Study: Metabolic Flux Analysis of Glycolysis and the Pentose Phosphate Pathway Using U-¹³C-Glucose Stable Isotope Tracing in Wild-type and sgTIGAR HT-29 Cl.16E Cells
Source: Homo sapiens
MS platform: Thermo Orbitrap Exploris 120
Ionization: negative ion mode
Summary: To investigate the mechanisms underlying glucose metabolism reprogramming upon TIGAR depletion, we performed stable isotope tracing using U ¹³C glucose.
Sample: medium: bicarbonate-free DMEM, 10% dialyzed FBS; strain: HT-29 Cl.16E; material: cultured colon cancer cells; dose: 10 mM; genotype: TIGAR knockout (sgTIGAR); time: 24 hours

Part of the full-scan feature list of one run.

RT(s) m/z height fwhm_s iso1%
315 310.0900 2.5e5 3 -
315 276.1024 2.4e5 4 -
315 306.0766 7.9e5 4 12
315 161.0455 3.1e5 1 9
315 311.0934 2.6e5 3 33
315 78.9591 1.1e6 3 -
316 168.9894 6.1e5 2 -
316 382.1216 2.9e5 3 11
316 167.0657 7.4e5 3 -
316 165.0590 2.9e5 3 -
316 675.1547 4.7e5 2 59
316 161.0455 3.6e5 2 8
316 674.1512 6.6e5 2 -
316 669.1346 4.2e5 2 23
317 143.9914 5.3e5 1 -
317 116.9286 8.3e5 3 -
318 168.9894 6.2e5 2 -
318 203.0231 2.4e5 4 -
319 154.0622 7.9e5 5 -
319 321.1304 2.6e5 4 -
319 695.1208 5.8e5 2 54
319 151.0623 4.2e5 2 -
319 654.0729 3.7e5 2 61
319 734.1102 2.1e5 2 64
319 694.1175 7.4e5 3 -
319 572.0694 7.0e5 2 -
319 689.1007 5.3e5 2 23
319 573.0728 4.7e5 2 52
319 754.1390 4.4e5 2 -
319 755.1424 3.9e5 2 56
319 649.0560 2.8e5 2 -
320 549.0841 1.2e6 2 -
320 662.1019 8.4e5 3 26
320 567.0526 4.4e5 2 13
320 320.0833 4.2e5 4 35
320 548.0807 3.7e5 3 -
320 193.0263 3.6e5 1 -
320 749.1222 3.1e5 2 25
320 74.6821 2.8e5 2 -
320 158.9391 2.2e5 6 -
320 74.7936 2.1e5 2 -
320 666.1153 2.0e5 2 -
320 540.0539 2.0e6 2 17
320 318.0766 7.6e5 3 14
320 671.1322 5.9e5 3 -
320 111.0088 5.6e5 1 -
320 323.0934 3.5e5 3 -
320 187.9837 3.5e5 1 -
320 322.0901 3.0e5 4 -
320 197.0395 2.9e5 1 -
320 670.1287 2.7e5 2 -
320 132.0487 1.6e6 1 -
320 196.0365 7.0e5 1 -
320 236.0402 6.9e5 2 -
320 102.0560 6.5e5 1 -
320 134.8947 5.6e5 2 -
320 235.0369 4.3e5 2 -
320 544.0675 3.4e5 2 -
320 233.0302 2.1e5 2 -
320 128.0353 1.7e6 1 -
320 186.9804 3.7e5 1 -
320 135.0210 2.6e5 5 -
320 255.0477 2.6e5 4 -
321 201.0255 1.2e6 3 -
321 846.1876 6.2e5 2 -
321 845.1841 5.0e5 2 -
321 134.0472 4.9e5 8 -
321 868.1689 4.6e5 2 61
321 841.1708 4.6e5 2 47
321 421.1576 2.9e5 2 -
321 308.0833 2.8e5 3 -
321 867.1658 2.7e5 2 -
321 819.1882 2.0e5 2 -
321 201.0711 1.5e6 4 -
321 203.0866 7.6e5 1 -
321 194.0298 7.6e5 4 -
321 231.0986 6.8e5 2 -
321 847.1907 5.5e5 2 38
321 137.0277 4.9e5 5 -
321 844.1805 3.2e5 2 -
321 824.2056 3.1e5 2 66
321 170.0572 2.8e5 6 -
321 101.0608 2.7e5 85 -
321 866.1624 2.2e5 2 -
321 840.1677 2.0e5 2 -
321 115.0222 7.0e5 4 -
321 116.0255 6.0e5 3 -
321 168.0278 5.3e5 3 -
321 112.0517 4.7e5 13 -
321 234.1087 3.1e5 2 -
321 87.0087 2.9e5 4 -
321 232.9774 2.8e5 2 -
321 156.9965 2.7e5 2 -
321 235.1120 2.5e5 2 -
321 863.1518 2.3e5 3 51
321 823.2018 2.2e5 2 -
321 194.9969 2.1e5 2 -
322 320.0978 1.7e6 2 -
322 173.0445 1.7e6 3 -
322 195.0331 1.6e6 4 -
322 197.0398 1.5e6 3 -
322 319.0945 1.2e6 2 -
322 321.1012 1.1e6 2 -
322 172.0412 9.8e5 3 -
322 347.0964 8.5e5 2 -
322 112.0121 7.3e5 3 -
322 113.0155 6.3e5 4 -
322 185.9774 6.0e5 3 -
322 369.0783 5.1e5 2 -
322 317.0877 4.4e5 2 -
322 195.0510 3.9e5 5 -
322 78.9590 3.6e5 4 -
322 209.0681 2.8e5 3 -
322 188.9843 2.6e5 3 -
322 315.0810 2.5e5 2 -
322 384.0489 2.4e5 2 -
322 152.0597 2.2e5 2 -
322 248.9812 2.1e5 2 -
322 196.0365 1.9e6 2 -
322 346.0930 1.1e6 2 -
322 203.0866 1.1e6 2 -
322 344.0863 7.5e5 2 -
322 250.9879 7.3e5 3 -
322 345.0897 7.1e5 2 -
322 186.9808 6.8e5 2 -
322 169.9736 6.1e5 2 -
322 114.0188 5.5e5 3 -
322 367.0715 5.5e5 2 -
322 366.0683 5.2e5 2 -
322 115.0037 5.0e5 2 -
322 249.9846 5.0e5 3 -
322 170.0345 4.9e5 3 -
322 152.0635 4.7e5 2 -
322 343.0830 4.4e5 2 -
322 318.0910 4.3e5 2 -
322 447.0898 4.2e5 2 -
322 341.0761 3.9e5 2 -
322 365.0647 3.2e5 2 -
322 363.0582 3.0e5 2 -
322 247.9778 2.8e5 2 -
322 379.1357 2.8e5 2 -
322 446.0865 2.6e5 1 -
322 540.1200 2.4e5 2 -
322 541.1235 2.4e5 1 -
322 539.1168 2.3e5 2 -
322 536.1069 2.2e5 1 -
322 129.0194 2.1e5 3 -
322 98.9392 2.1e5 2 -
322 177.0226 2.1e5 3 -
322 362.0670 2.0e5 2 -
322 168.9702 2.0e5 2 -
322 385.0522 2.0e5 2 -
322 537.1103 2.0e5 2 -
322 340.0729 2.0e5 2 -
322 368.0749 7.6e5 2 -
322 342.0796 7.2e5 2 -
322 183.9707 5.4e5 3 -
322 364.0615 4.6e5 2 -
322 73.0206 4.2e5 3 -
322 171.0379 4.1e5 3 -
322 207.0614 3.4e5 2 -
322 542.1268 2.9e5 2 53
322 538.1137 2.8e5 2 -
322 815.1419 2.1e5 3 -
322 535.1034 2.0e5 2 -
322 173.0091 1.4e6 1 8
322 407.0673 7.2e5 3 -
322 221.0771 6.7e5 2 -
322 224.0871 5.6e5 2 -
322 372.9633 5.3e5 2 -
322 210.0715 5.3e5 2 -
322 247.1041 3.7e5 2 -
322 476.1392 3.4e5 2 -
322 71.0139 3.3e5 3 -
322 211.0748 2.7e5 2 -
322 239.0772 2.5e5 2 -
322 204.0513 2.5e5 2 -
322 469.0717 2.5e5 2 -
322 408.5725 2.2e5 3 52
323 225.0905 1.5e6 2 -
323 118.0138 1.4e6 2 -
323 309.0922 1.4e6 2 -
323 308.0888 9.1e5 2 -
323 74.0239 8.1e5 3 -
323 310.0955 7.9e5 2 -
323 92.0345 7.7e5 12 -
323 305.0788 7.7e5 2 -
323 307.0855 7.3e5 2 -
323 407.5691 7.0e5 3 62
323 223.0838 6.9e5 2 -
323 306.0821 6.6e5 2 -
323 117.0104 5.6e5 2 -
323 114.0561 3.7e5 36 -
323 304.0754 2.9e5 2 -
323 328.0641 2.0e5 2 -
323 406.5657 2.0e5 4 -
323 119.0171 1.6e6 2 -
323 115.0037 7.5e5 1 -
323 89.0437 7.5e5 2 -
323 331.0741 5.0e5 2 -
